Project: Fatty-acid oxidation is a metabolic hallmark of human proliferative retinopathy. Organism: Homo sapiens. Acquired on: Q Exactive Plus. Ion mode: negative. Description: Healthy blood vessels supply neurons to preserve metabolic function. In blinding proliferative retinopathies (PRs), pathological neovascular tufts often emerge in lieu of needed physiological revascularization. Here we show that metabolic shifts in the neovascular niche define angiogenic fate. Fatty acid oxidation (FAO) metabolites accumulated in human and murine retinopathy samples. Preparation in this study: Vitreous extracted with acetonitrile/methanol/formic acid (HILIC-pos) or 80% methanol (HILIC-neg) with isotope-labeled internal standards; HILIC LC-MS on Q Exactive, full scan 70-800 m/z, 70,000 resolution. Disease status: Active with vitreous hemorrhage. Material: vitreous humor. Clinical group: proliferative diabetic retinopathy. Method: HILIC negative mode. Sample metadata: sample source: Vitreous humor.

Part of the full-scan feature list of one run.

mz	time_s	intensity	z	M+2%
133.008	436	1.2e5	-	-
129.056	437	1.5e5	-	-
134.018	437	1.1e6	1	-
105.019	437	7.5e5	1	-
112.040	437	6.4e5	-	-
119.017	437	3.9e5	-	-
108.996	438	1.0e6	-	-
172.950	438	2.6e5	-	-
148.033	438	1.9e5	-	-
71.014	438	5.7e5	1	-
72.993	438	1.4e5	-	-
135.030	439	3.9e5	-	-
99.045	439	1.1e6	-	-
87.009	439	2.8e5	-	-
190.018	440	3.9e5	-	-
142.999	440	1.3e5	-	-
112.040	440	1.5e6	-	-
143.035	441	2.1e5	-	-
142.999	441	1.7e5	-	-
148.991	441	1.3e5	-	-
117.019	442	1.6e6	-	-
108.996	442	8.7e5	-	-
357.062	442	4.1e5	1	-
108.996	443	1.1e6	-	-
95.980	443	4.4e5	-	-
142.999	443	1.4e5	-	-
115.040	443	2.5e5	-	-
149.009	443	2.4e5	-	-
172.950	443	2.3e5	-	-
108.996	445	1.0e6	-	-
105.019	445	8.2e5	-	-
87.045	445	6.0e5	-	-
103.004	445	5.1e5	-	-
172.951	445	2.4e5	-	-
133.014	446	1.1e6	-	-
142.999	446	1.3e5	-	-
173.082	446	1.6e5	-	-
117.019	446	1.1e6	-	-
175.061	448	3.7e5	-	-
108.996	448	9.2e5	-	-
